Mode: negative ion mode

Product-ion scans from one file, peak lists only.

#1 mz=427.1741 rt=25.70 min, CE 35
strong: 369.113,370.103. weak: 367.181.

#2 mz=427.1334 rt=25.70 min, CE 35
strong: 369.139,370.096. weak: 358.883,359.890.

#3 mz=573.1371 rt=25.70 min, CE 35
strong: 437.161. weak: 369.173,370.177,438.164,444.305,458.320,505.148,506.152.

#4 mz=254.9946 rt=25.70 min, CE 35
strong: 186.929,187.007. weak: 152.011,175.024,175.040,175.076,188.010,196.869,210.968,219.845.

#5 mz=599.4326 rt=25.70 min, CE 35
strong: 471.373,472.376,485.390,532.280. weak: 247.139,283.288,375.198,419.292,443.339,457.356.

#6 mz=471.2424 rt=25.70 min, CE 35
strong: 334.841,351.163,402.825,402.849,402.923,413.200,427.233,428.235. weak: 254.994,334.821.

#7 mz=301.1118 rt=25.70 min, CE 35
strong: 221.154. weak: 112.985,173.118,187.133,222.158,232.896,232.933,255.161,258.150.

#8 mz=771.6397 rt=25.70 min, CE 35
strong: 771.638. weak: 279.232,281.248,283.264,449.314,682.553,700.564.

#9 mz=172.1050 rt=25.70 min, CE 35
strong: 156.015,156.972.

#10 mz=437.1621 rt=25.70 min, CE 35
strong: 369.133. weak: 370.111.

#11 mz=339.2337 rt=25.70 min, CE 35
strong: 182.975,183.025,184.100.

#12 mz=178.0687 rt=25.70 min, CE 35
strong: 134.035.

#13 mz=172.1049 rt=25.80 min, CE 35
strong: 156.040,156.973. weak: 131.156.

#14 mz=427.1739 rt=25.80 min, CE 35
strong: 369.096,370.108.

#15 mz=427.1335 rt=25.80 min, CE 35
strong: 369.109,370.069. weak: 384.157.

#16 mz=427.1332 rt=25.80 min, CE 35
strong: 369.098. weak: 370.123.

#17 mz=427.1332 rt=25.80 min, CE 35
strong: 369.130,370.091.

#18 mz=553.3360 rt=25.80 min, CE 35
strong: 427.132,485.347,507.329,508.333. weak: 416.871,416.914,428.135,484.790,486.350,493.223.

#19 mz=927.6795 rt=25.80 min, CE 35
strong: 799.668,859.535,859.688,860.691,867.654. weak: 800.670,858.678,860.531,866.689,868.661.

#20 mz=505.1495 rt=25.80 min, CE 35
strong: 437.161. weak: 368.871,369.127,369.173,370.177,411.162,412.164,438.164,461.086.

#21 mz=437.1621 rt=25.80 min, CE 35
strong: 369.122. weak: 370.082,370.114.

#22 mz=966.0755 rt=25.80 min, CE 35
strong: 698.967. weak: 366.968,532.967,699.971,792.962.

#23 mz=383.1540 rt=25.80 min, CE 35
strong: 358.181. weak: 314.783,314.872,325.184,339.163,339.199,340.171,340.201,356.186,365.179.

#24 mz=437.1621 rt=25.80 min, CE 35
strong: 369.136. weak: 370.096,370.121,370.166.

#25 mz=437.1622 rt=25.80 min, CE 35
strong: 369.114. weak: 370.079,370.104,370.184.

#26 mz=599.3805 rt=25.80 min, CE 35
strong: 471.332,485.348. weak: 255.232,283.264,361.150,419.256,457.316,472.335,486.351,532.234.

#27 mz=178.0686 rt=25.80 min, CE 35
strong: 134.030.

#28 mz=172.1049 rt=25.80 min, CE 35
strong: 156.011,156.999.

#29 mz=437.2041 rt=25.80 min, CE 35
strong: 369.129,370.104.

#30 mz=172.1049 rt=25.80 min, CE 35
strong: 155.998,156.991. weak: 131.118,158.067.

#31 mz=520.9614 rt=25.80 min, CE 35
strong: 384.973,452.967. weak: 248.986,255.259,316.980,369.210,384.898,385.977,452.889,453.970.

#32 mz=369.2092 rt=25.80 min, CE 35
strong: 169.005,219.007,311.198. weak: 119.004,167.048,173.008,202.971,300.841,307.330,312.202.

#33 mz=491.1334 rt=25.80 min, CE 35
strong: 354.828,355.158,397.146,398.148. weak: 352.086,354.849,356.160,365.068,422.811,423.814.

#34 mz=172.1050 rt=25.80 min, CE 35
strong: 155.989,156.967.

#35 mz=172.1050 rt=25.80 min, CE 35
strong: 156.044,156.994.

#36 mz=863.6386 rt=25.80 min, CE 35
strong: 283.285,419.289,579.340,581.356,582.360. weak: 281.269,297.060,417.273,420.293,599.368.

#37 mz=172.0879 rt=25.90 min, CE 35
strong: 156.050,157.015. weak: 130.998,131.072,157.975.

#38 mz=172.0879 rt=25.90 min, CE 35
strong: 155.990,157.008. weak: 131.101,158.043.

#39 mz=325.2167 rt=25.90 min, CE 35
strong: 183.002. weak: 183.969,184.024,261.209.

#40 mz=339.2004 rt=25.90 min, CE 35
strong: 182.996. weak: 184.037,184.097,197.126,270.997,295.011.

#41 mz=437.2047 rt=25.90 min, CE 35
strong: 369.173. weak: 370.127.

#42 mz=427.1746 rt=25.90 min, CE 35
strong: 369.110,370.089.

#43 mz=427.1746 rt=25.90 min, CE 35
strong: 369.092,370.095.

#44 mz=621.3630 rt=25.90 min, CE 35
strong: 493.314,494.317,507.330,553.078. weak: 369.116,427.132,493.225,508.333,553.179,603.352.

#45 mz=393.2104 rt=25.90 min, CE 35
strong: 325.146. weak: 326.141.

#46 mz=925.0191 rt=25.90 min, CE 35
strong: 532.277,698.968. weak: 369.202,532.968,533.281,699.973,721.132,789.126,864.642,865.644.

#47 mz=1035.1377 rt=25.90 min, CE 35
strong: 698.967. weak: 354.987,366.967,532.967,533.971,699.969,740.957,941.141,989.233,990.228.

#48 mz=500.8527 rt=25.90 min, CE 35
strong: 296.890,364.877,432.864,455.178,457.441. weak: 334.910,374.906,432.027,433.055,456.181.

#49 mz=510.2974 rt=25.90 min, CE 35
strong: 430.332,431.336. weak: 238.951,306.944,369.205,374.938,412.320,413.324,442.931,466.303.

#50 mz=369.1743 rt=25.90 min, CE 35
strong: 168.989,218.986,311.168. weak: 118.992,167.032,202.951,301.111,307.300,312.172,351.290.

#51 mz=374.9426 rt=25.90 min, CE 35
strong: 238.954,306.948. weak: 102.967,170.961,247.142,248.984,307.188,307.224,307.952,338.188.

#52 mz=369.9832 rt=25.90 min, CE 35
strong: 168.989,218.986. weak: 118.992,169.992,196.984,219.989.

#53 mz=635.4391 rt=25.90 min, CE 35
strong: 397.187,479.345,507.379. weak: 195.084,255.259,379.175,398.190,480.349,508.383,617.425.

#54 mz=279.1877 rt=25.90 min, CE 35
strong: 96.966. weak: 171.152,210.860,212.019,234.214,235.153,241.166,279.187.

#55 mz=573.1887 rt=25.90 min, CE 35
strong: 437.199,437.203. weak: 369.206,436.899,438.203,438.207,444.345,458.360,505.192,505.196.

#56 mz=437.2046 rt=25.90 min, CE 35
strong: 369.155. weak: 370.104,370.137.

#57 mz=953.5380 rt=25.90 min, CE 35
strong: 885.548,886.551,887.557. weak: 614.818,682.806,750.724,750.798,818.706,818.784,886.770.

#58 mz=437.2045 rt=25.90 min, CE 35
strong: 369.153,369.157,370.120.

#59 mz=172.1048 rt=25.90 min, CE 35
strong: 156.010,156.990. weak: 131.154.

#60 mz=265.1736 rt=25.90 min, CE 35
strong: 96.969. weak: 79.965,145.076,157.044,196.888,196.979,197.888,265.173.

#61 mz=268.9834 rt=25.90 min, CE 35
strong: 200.880. weak: 118.992,189.055,200.968,201.880,212.002,222.862,224.878,224.984,236.878.

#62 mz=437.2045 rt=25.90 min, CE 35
strong: 369.167. weak: 370.070,370.117.

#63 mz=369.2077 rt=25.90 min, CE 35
strong: 169.003,303.034,307.328,311.197,312.200. weak: 170.007,219.005,220.008,243.217,351.322.

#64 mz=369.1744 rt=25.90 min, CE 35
strong: 168.989,184.984,202.951,218.986. weak: 118.992,167.032,203.954,307.300,311.168,312.172.

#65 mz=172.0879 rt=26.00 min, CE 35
strong: 155.970,156.969. weak: 131.135.

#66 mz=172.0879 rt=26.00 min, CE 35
strong: 155.985,156.981. weak: 131.035,131.113.

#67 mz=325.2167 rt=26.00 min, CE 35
strong: 182.998. weak: 183.977,183.996,198.062.

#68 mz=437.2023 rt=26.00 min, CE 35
strong: 369.209. weak: 369.205,370.208,370.212.

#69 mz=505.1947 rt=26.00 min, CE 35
strong: 411.199,437.200. weak: 368.904,369.207,370.209,412.201,438.204,461.126.

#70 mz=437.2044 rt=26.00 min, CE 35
strong: 369.120. weak: 370.081,370.094.

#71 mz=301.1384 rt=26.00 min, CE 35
strong: 221.174. weak: 96.929,112.994,173.132,187.150,222.177,232.917,232.953,255.184,283.180.

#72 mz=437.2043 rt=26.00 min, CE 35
strong: 369.097. weak: 370.061,370.073,370.089,370.118.

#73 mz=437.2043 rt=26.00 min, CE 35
strong: 369.117. weak: 370.102,370.107.

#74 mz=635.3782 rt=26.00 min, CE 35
strong: 397.147,479.298,507.329. weak: 195.063,255.232,379.137,398.151,480.301,508.333,617.366.

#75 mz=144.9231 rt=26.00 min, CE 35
strong: 100.932. weak: 101.934,115.919.

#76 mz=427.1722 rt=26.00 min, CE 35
strong: 369.207,370.211.

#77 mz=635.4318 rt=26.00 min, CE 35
strong: 397.180,479.338,507.372. weak: 195.077,255.252,379.168,398.184,480.342,508.375,617.418.

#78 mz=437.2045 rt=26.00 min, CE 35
strong: 369.100. weak: 370.053,370.128.

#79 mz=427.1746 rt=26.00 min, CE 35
strong: 369.111. weak: 370.109.

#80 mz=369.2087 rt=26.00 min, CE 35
strong: 169.005,219.006,307.329,311.198,351.323. weak: 119.003,167.048,202.971,301.140,312.201.

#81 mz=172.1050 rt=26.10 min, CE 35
strong: 156.050,156.977. weak: 131.093,131.122.

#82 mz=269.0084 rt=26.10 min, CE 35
strong: 119.003. weak: 127.062,145.075,161.123,189.073,189.109,201.158,225.978,251.151,251.164.

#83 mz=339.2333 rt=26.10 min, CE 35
strong: 182.959,183.001,183.982,197.100.

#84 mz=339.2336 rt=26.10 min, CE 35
strong: 182.939. weak: 184.062.

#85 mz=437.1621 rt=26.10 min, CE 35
strong: 369.097. weak: 370.111.

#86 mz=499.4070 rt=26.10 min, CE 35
strong: 243.143,255.253,261.155. weak: 187.111,229.126,247.138,256.256,269.270,332.941,369.204.

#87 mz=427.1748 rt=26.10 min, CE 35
strong: 369.138,370.183. weak: 358.862.

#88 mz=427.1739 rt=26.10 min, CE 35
strong: 369.140,370.052.

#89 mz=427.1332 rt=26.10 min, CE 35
strong: 369.149. weak: 358.922,370.107.

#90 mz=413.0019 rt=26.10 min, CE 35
strong: 187.021,369.008. weak: 203.018,219.003,276.855,348.164,368.889,370.012,370.210,386.245.

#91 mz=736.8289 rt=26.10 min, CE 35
strong: 396.890,464.878,532.865,600.852,668.841. weak: 328.903,499.363,600.912,668.773,668.902.

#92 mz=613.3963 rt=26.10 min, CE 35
strong: 375.165,485.348. weak: 219.086,229.107,247.118,255.232,457.316,458.320,486.351,499.363.

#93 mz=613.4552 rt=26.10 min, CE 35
strong: 375.203,457.362,485.395,486.399. weak: 229.132,247.144,255.259,376.207,458.366,499.412.

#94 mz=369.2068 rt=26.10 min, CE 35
strong: 169.003,219.005,311.195. weak: 119.001,167.046,173.005,184.999,202.969,312.199,351.264.

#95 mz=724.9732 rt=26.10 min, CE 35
strong: 366.969,532.969. weak: 452.960,485.388,486.392,520.953,533.972,588.946,597.523,705.015.

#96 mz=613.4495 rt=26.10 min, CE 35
strong: 375.198,485.389,486.393. weak: 219.105,247.139,255.253,457.356,458.359,499.407,545.093.

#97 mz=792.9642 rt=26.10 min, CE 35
strong: 698.969. weak: 384.965,452.960,520.952,532.969,588.946,656.939,699.972,724.641.

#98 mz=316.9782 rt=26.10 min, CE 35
strong: 112.996,248.984,273.175. weak: 180.917,180.990,229.182,249.988,274.179.

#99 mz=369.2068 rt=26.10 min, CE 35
strong: 169.003,184.999,202.968. weak: 119.001,203.972,219.005,307.327,311.196,312.199,351.321.

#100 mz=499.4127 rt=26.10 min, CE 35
strong: 187.117,243.148,255.259,261.161,269.276. weak: 229.131,230.036,247.144,256.262,262.164.

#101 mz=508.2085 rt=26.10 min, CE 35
strong: 418.212,419.215,439.871,463.210. weak: 283.264,369.173,372.886,441.112,441.157,464.211.

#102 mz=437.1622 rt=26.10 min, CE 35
strong: 369.103. weak: 370.083,370.124.

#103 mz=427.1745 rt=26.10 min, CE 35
strong: 369.118,370.076.

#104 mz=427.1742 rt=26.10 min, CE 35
strong: 369.137,370.101.

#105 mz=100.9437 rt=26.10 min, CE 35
strong: 73.037. weak: 55.025,57.040,59.020,83.022,100.944.

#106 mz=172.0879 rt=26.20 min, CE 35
strong: 156.000,156.966. weak: 131.053,158.015.

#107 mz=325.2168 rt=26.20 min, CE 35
strong: 183.005. weak: 184.002,184.023.

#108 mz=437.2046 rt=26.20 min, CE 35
strong: 369.160,370.127.

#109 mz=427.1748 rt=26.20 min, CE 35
strong: 369.117,370.089.

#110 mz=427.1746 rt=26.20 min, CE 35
strong: 369.122,370.108. weak: 384.172.

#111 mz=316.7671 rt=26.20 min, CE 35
strong: 112.994,248.982,273.173. weak: 180.914,180.988,188.153,229.179,249.985,270.888.

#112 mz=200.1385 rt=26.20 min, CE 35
strong: 81.053,119.073,159.108,173.125,184.105,185.113,200.138. weak: 118.077,147.107,172.104.

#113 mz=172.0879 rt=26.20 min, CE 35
strong: 156.014,157.006.

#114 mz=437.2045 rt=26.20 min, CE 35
strong: 369.108,370.074.

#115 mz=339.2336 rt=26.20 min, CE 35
strong: 182.947,183.002,183.061,183.072,184.084.

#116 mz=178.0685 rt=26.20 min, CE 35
strong: 134.051. weak: 135.041.

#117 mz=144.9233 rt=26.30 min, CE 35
strong: 100.933. weak: 101.933.

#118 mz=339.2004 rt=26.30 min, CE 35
strong: 183.058. weak: 183.941,184.078,270.887,271.078,295.882.
